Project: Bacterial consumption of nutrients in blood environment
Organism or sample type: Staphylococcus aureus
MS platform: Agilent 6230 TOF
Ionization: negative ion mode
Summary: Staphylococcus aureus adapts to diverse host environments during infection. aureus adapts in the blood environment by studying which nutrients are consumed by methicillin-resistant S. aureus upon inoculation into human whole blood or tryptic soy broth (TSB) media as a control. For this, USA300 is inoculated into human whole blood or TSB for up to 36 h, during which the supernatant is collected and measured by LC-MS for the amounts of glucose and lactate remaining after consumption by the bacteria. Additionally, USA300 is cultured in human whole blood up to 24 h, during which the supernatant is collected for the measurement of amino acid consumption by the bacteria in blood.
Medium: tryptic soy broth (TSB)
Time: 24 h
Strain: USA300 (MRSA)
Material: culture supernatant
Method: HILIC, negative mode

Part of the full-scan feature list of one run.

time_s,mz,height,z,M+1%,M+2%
679,371.123,1.5e4,-,-,-
679,228.116,1.2e4,-,-,-
679,260.124,1.0e4,-,-,-
679,430.109,6.9e3,-,-,-
679,354.093,6.6e3,-,-,-
680,293.101,2.9e4,1,18,-
680,316.114,2.1e4,-,-,-
680,257.124,2.0e4,1,15,-
680,495.227,1.8e4,-,-,-
680,335.155,1.4e4,-,-,-
680,212.020,8.3e3,-,-,-
681,375.151,3.2e4,-,-,-
681,382.177,3.1e4,-,-,-
681,695.299,1.6e4,1,49,-
681,501.243,1.1e4,-,-,-
681,800.498,5.5e3,-,-,-
682,629.308,4.1e4,1,44,-
682,222.048,2.2e4,-,-,-
682,566.280,1.5e4,-,-,-
682,590.332,9.1e3,-,-,-
682,544.270,9.0e3,-,-,-
682,399.100,8.0e3,-,-,-
682,582.294,6.1e3,-,-,-
682,515.266,5.8e3,-,-,-
682,704.332,5.7e3,-,-,-
682,847.414,5.5e3,-,-,-
682,737.389,5.4e3,-,-,-
682,430.219,5.2e3,-,-,-
683,331.113,4.5e4,1,20,-
683,396.188,2.3e4,-,-,-
683,338.096,1.8e4,1,22,-
683,803.419,9.7e3,-,-,-
683,253.986,8.7e3,-,-,-
684,350.155,1.8e4,-,-,-
684,380.227,1.6e4,-,-,-
684,224.103,1.6e4,-,-,-
684,705.373,1.3e4,-,-,-
684,290.036,9.8e3,-,-,-
684,562.329,9.4e3,-,-,-
684,301.130,9.2e3,-,-,-
685,422.216,2.1e4,-,-,-
685,347.215,2.1e4,-,-,-
685,920.465,1.8e4,-,-,-
685,720.356,1.1e4,-,-,-
685,693.370,8.2e3,-,-,-
685,744.435,7.8e3,-,-,-
685,546.248,7.5e3,-,-,-
685,219.109,6.8e3,-,-,-
685,211.078,6.6e3,-,-,-
686,673.400,3.9e4,1,41,-
686,423.232,3.9e4,1,26,-
686,553.370,2.5e4,1,37,-
686,209.080,2.0e4,-,-,-
686,471.243,1.9e4,-,-,-
686,748.442,1.6e4,-,-,-
686,768.342,1.3e4,-,-,-
686,287.096,1.2e4,-,-,-
686,697.336,8.9e3,-,-,-
686,543.313,7.5e3,-,-,-
686,667.364,7.1e3,-,-,-
686,585.313,6.8e3,-,-,-
686,691.342,6.2e3,-,-,-
687,640.400,4.2e4,-,-,-
687,303.122,4.2e4,-,-,-
687,463.266,3.6e4,1,42,-
687,393.222,2.8e4,-,-,-
687,458.292,2.7e4,1,32,-
687,390.158,2.2e4,-,-,-
687,494.270,2.0e4,-,-,-
687,404.178,1.8e4,-,-,-
687,535.299,1.8e4,-,-,-
687,413.249,1.4e4,-,-,-
687,834.417,1.3e4,-,-,-
687,371.264,1.3e4,-,-,-
687,625.318,1.1e4,-,-,-
687,637.330,9.7e3,-,-,-
687,606.315,8.9e3,-,-,-
687,428.284,8.3e3,-,-,-
687,437.237,7.9e3,-,-,-
687,569.314,7.6e3,-,-,-
687,611.304,7.1e3,-,-,-
687,787.431,6.3e3,-,-,-
687,703.380,5.1e3,-,-,-
688,793.449,3.5e4,-,-,-
688,360.144,3.4e4,-,-,-
688,414.268,2.9e4,-,-,-
688,260.124,2.9e4,-,-,-
688,473.224,2.9e4,-,-,-
688,515.315,2.7e4,1,31,-
688,510.260,2.3e4,-,-,-
688,383.188,1.9e4,-,-,-
688,534.302,1.8e4,-,-,-
688,409.217,1.8e4,-,-,-
688,519.299,1.7e4,-,-,-
688,411.198,1.7e4,-,-,-
688,450.244,1.7e4,-,-,-
688,455.222,1.7e4,-,-,-
688,457.227,1.6e4,-,-,-
688,607.294,1.5e4,1,55,-
688,583.318,1.4e4,-,-,-
688,528.267,1.4e4,-,-,-
688,564.309,1.4e4,-,-,-
688,263.171,1.3e4,-,-,-
688,526.330,1.3e4,-,-,-
688,565.306,1.3e4,-,-,-
688,490.273,1.2e4,-,-,-
688,635.317,1.2e4,-,-,-
688,595.336,1.1e4,-,-,-
688,587.324,1.1e4,-,-,-
688,298.150,1.1e4,-,-,-
688,1055.605,1.0e4,-,-,-
688,730.414,1.0e4,-,-,-
688,611.388,9.4e3,-,-,-
688,441.205,8.8e3,-,-,-
688,732.401,8.2e3,-,-,-
688,242.095,7.9e3,-,-,-
688,573.313,7.6e3,-,-,-
688,771.421,7.3e3,-,-,-
688,630.359,7.2e3,-,-,-
688,508.279,6.9e3,-,-,-
688,757.423,6.4e3,-,-,-
688,664.353,6.3e3,-,-,-
688,593.299,6.3e3,-,-,-
688,761.414,6.2e3,-,-,-
688,476.242,6.1e3,-,-,-
688,660.364,6.1e3,-,-,-
688,499.314,5.7e3,-,-,-
689,343.233,4.4e4,1,23,-
689,352.197,4.3e4,-,-,-
689,644.343,4.0e4,-,-,-
689,425.213,3.3e4,-,-,-
689,656.381,3.2e4,1,60,-
689,459.207,2.9e4,-,-,-
689,389.219,2.9e4,-,-,-
689,713.403,2.7e4,-,-,-
689,351.179,2.3e4,-,-,-
689,296.153,2.3e4,-,-,-
689,612.371,2.2e4,-,-,-
689,443.212,2.0e4,-,-,-
689,631.356,1.9e4,-,-,-
689,379.209,1.8e4,-,-,-
689,525.334,1.3e4,-,-,-
689,541.328,9.8e3,-,-,-
689,987.500,6.1e3,-,-,-
690,340.161,2.5e4,-,-,-
690,767.448,9.2e3,-,-,-
691,380.141,3.8e4,-,-,-
691,280.142,3.5e4,-,-,-
691,558.319,2.4e4,-,-,-
691,571.298,2.1e4,-,-,-
691,245.061,2.1e4,-,-,-
691,160.976,1.1e4,-,-,-
691,159.980,9.6e3,-,-,-
691,148.949,6.7e3,-,-,-
692,500.174,4.4e4,-,-,-
692,400.177,3.2e4,1,24,-
692,459.275,2.3e4,-,-,-
692,624.280,2.2e4,-,-,-
692,84.009,2.0e4,-,-,-
692,602.303,1.8e4,-,-,-
692,327.065,1.7e4,1,31,-
692,312.153,1.7e4,-,-,-
692,504.243,1.3e4,-,-,-
692,729.400,1.1e4,-,-,-
692,665.344,8.4e3,-,-,-
692,215.137,8.2e3,-,-,-
692,375.064,7.5e3,-,-,-
692,389.037,7.2e3,-,-,-
692,937.523,6.6e3,-,-,-
692,697.415,6.5e3,-,-,-
692,395.053,5.7e3,-,-,-
693,310.151,3.9e4,-,-,-
693,174.955,3.8e4,-,-,-
693,532.285,1.8e4,-,-,-
693,658.361,1.7e4,1,50,-
693,442.263,1.2e4,-,-,-
693,422.156,1.2e4,-,-,-
693,449.174,8.4e3,-,-,-
693,427.269,6.8e3,-,-,-
694,446.258,4.0e4,1,32,-
694,614.334,3.3e4,-,-,-
694,267.057,2.1e4,-,-,-
694,275.055,2.0e4,-,-,-
694,810.452,1.9e4,1,45,23
694,416.248,1.8e4,1,28,-
694,355.232,1.6e4,-,-,-
694,753.434,1.5e4,1,58,-
694,242.942,1.4e4,-,-,-
694,628.349,1.3e4,-,-,-
694,391.168,1.2e4,-,-,-
694,662.302,1.1e4,-,-,-
694,616.327,9.5e3,-,-,-
694,357.140,7.9e3,-,-,-
694,321.165,7.0e3,-,-,-
694,216.059,6.9e3,-,-,-
694,164.931,6.4e3,-,-,-
694,189.040,6.4e3,-,-,-
694,199.068,6.2e3,-,-,-
695,523.265,3.7e4,1,28,36
695,421.223,3.4e4,-,-,-
695,203.056,2.9e4,-,-,-
695,230.075,2.9e4,-,-,-
695,299.168,2.0e4,-,-,-
695,397.185,2.0e4,-,-,-
695,177.086,1.7e4,-,-,-
695,661.285,1.6e4,-,-,-
695,615.325,1.4e4,-,-,-
695,343.043,1.3e4,-,-,-
695,205.054,1.2e4,-,-,-
695,605.256,9.8e3,-,-,-
695,435.159,9.7e3,-,-,-
695,361.164,8.5e3,-,-,-
695,715.377,8.2e3,-,-,-
695,601.285,8.1e3,-,-,-
695,647.311,8.1e3,-,-,-
695,717.396,7.8e3,-,-,-
695,511.133,7.6e3,-,-,-
695,725.389,7.5e3,-,-,-
695,260.137,6.7e3,-,-,-
695,323.076,6.1e3,-,-,-
695,673.364,5.9e3,-,-,-
695,307.077,5.7e3,-,-,-
695,333.018,5.1e3,-,-,-
695,754.334,5.1e3,-,-,-
696,201.122,1.4e4,-,-,-
696,129.975,1.2e4,-,-,-
696,636.405,9.4e3,-,-,-
696,471.214,7.6e3,-,-,-
696,351.084,7.1e3,-,-,-
696,497.303,7.1e3,-,-,-
696,121.943,6.8e3,-,-,-
696,694.320,5.7e3,-,-,-
696,541.302,5.1e3,-,-,-
697,832.423,3.0e4,1,48,26
697,372.223,2.8e4,-,-,-
697,213.084,2.5e4,-,-,-
697,517.284,2.4e4,-,-,-
697,407.216,2.3e4,-,-,-
697,415.182,2.0e4,-,-,-
697,386.239,1.9e4,-,-,-
697,443.262,1.0e4,-,-,-
697,475.238,9.1e3,-,-,-
697,432.239,9.0e3,-,-,-
697,518.276,8.5e3,-,-,-
697,496.248,8.5e3,-,-,-
697,505.285,7.7e3,-,-,-
697,1021.637,7.6e3,-,-,-
697,514.272,7.0e3,-,-,-
697,690.308,6.6e3,-,-,-
697,351.088,6.4e3,-,-,-
698,337.163,3.6e4,1,20,-
698,293.136,2.5e4,-,-,-
698,402.233,2.1e4,1,28,-
698,683.404,2.0e4,-,-,-
698,586.353,1.8e4,-,-,-
698,477.254,1.6e4,-,-,-
698,522.274,1.4e4,-,-,-
698,473.269,1.4e4,-,-,-
698,167.058,1.4e4,-,-,-
698,383.177,1.2e4,-,-,-
698,539.277,1.1e4,-,-,-
698,486.251,1.1e4,-,-,-
698,460.229,1.1e4,-,-,-
698,474.241,1.1e4,-,-,-
698,492.258,1.1e4,-,-,-
698,618.329,1.0e4,-,-,-
698,319.063,1.0e4,-,-,-
698,192.035,9.4e3,-,-,-
698,566.290,8.9e3,-,-,-
698,329.114,8.9e3,-,-,-
698,596.373,7.6e3,-,-,-
698,612.341,7.6e3,-,-,-
698,552.278,7.2e3,-,-,-
698,672.346,7.1e3,-,-,-
698,533.272,6.7e3,-,-,-
698,576.294,6.7e3,-,-,-
698,583.303,6.5e3,-,-,-
698,291.087,6.3e3,-,-,-
698,217.056,6.3e3,-,-,-
698,670.386,6.1e3,-,-,-
698,352.167,6.0e3,-,-,-
698,700.332,5.8e3,-,-,-
698,393.178,5.7e3,-,-,-
699,190.038,2.7e4,-,-,-
699,507.264,2.3e4,-,-,-
699,575.299,1.3e4,-,-,-
699,598.353,1.0e4,-,-,-
699,459.246,9.9e3,-,-,-
699,468.220,9.5e3,-,-,-
699,456.272,9.1e3,-,-,-
699,469.209,8.8e3,-,-,-
699,316.947,7.6e3,-,-,-
699,238.932,7.2e3,-,-,-
699,441.054,5.8e3,-,-,-
700,543.297,4.2e4,1,49,-
700,382.121,2.8e4,-,-,-
700,268.053,2.8e4,-,-,-
700,546.264,2.6e4,-,-,-
700,392.159,1.9e4,-,-,-
700,438.209,1.8e4,-,-,-
700,457.276,1.5e4,-,-,-
700,312.130,1.4e4,-,-,-
700,348.109,1.3e4,-,-,-
700,506.228,1.2e4,-,-,-
700,1156.633,9.8e3,1,73,-
700,57.976,9.1e3,-,-,-
700,630.334,6.7e3,-,-,-
700,1037.992,6.2e3,-,-,-
700,685.366,5.4e3,-,-,-
701,309.151,2.5e4,-,-,-
701,417.165,2.3e4,-,-,-
701,375.138,1.9e4,-,-,-
701,1134.651,1.9e4,1,63,30
701,808.398,1.8e4,1,50,-
701,314.133,1.8e4,-,-,-
701,554.301,1.8e4,-,-,-
701,382.186,1.7e4,-,-,-
701,261.075,1.6e4,-,-,-
701,339.091,1.5e4,-,-,-
701,508.256,1.4e4,-,-,-
701,304.103,1.2e4,-,-,-
701,509.246,9.8e3,-,-,-
701,356.156,9.3e3,-,-,-
701,419.164,9.2e3,-,-,-
701,450.233,8.2e3,-,-,-
701,472.230,7.8e3,-,-,-
701,263.072,6.7e3,-,-,-
701,469.269,5.9e3,-,-,-
701,536.260,5.7e3,-,-,-
701,63.982,5.2e3,-,-,-
702,228.987,2.5e4,-,-,-
702,650.351,1.3e4,-,-,-
702,388.216,1.2e4,-,-,-
702,238.930,7.4e3,-,-,-
702,691.377,7.3e3,-,-,-
702,577.304,6.9e3,-,-,-
702,787.441,6.5e3,-,-,-
702,306.918,6.4e3,-,-,-
702,248.040,5.8e3,-,-,-
702,540.276,5.6e3,-,-,-
703,454.231,2.7e4,1,27,-
703,600.322,1.7e4,1,39,-
703,476.220,8.9e3,-,-,-
703,358.205,8.6e3,-,-,-
703,218.961,8.4e3,-,-,-
703,398.246,8.1e3,-,-,-
703,492.247,8.1e3,-,-,-
703,377.193,6.9e3,-,-,-
704,352.110,2.9e4,-,-,-
704,408.201,2.8e4,-,-,-
704,298.150,2.8e4,-,-,-
704,1158.093,2.4e4,1,34,-
704,208.932,2.1e4,-,-,-
704,448.232,1.9e4,-,-,-
704,353.158,1.8e4,-,-,-
704,326.146,1.6e4,-,-,-
704,490.245,1.5e4,-,-,-
704,588.331,1.5e4,-,-,-
704,394.185,1.4e4,-,-,-
704,433.275,1.4e4,-,-,-
704,317.180,1.1e4,-,-,-
704,513.301,1.1e4,-,-,-
704,535.248,1.0e4,-,-,-
704,245.022,9.9e3,-,-,-
704,666.295,9.8e3,1,47,-
704,301.113,9.0e3,-,-,-
704,369.154,7.5e3,-,-,-
704,589.325,7.2e3,-,-,-
704,274.092,7.2e3,-,-,-
704,610.313,6.3e3,-,-,-
704,609.769,6.2e3,-,-,-
704,436.193,5.8e3,-,-,-
704,702.270,5.6e3,-,-,-
704,182.988,5.2e3,-,-,-
705,288.122,4.0e4,-,-,-
705,346.124,3.6e4,-,-,-
705,470.226,2.6e4,1,26,-
705,290.116,1.5e4,-,-,-
705,410.196,9.0e3,-,-,-
705,279.130,8.6e3,-,-,-
705,649.337,5.9e3,-,-,-
706,112.039,2.3e4,-,-,-
706,507.240,2.0e4,1,43,-
706,704.309,1.7e4,1,40,-
706,911.445,1.3e4,1,51,-
706,504.191,1.2e4,-,-,-
706,752.386,1.1e4,-,-,-
706,575.314,1.0e4,-,-,-
706,350.181,8.9e3,-,-,-
706,529.212,8.6e3,-,-,-
706,677.363,7.8e3,-,-,-
706,612.353,7.1e3,-,-,-
706,386.160,6.4e3,-,-,-
706,287.170,5.4e3,-,-,-
706,648.197,5.2e3,-,-,-
706,598.331,5.2e3,-,-,-
707,512.217,2.9e4,1,29,-
707,502.190,2.7e4,-,-,-
707,654.364,2.5e4,1,40,-
707,210.966,2.3e4,-,-,-
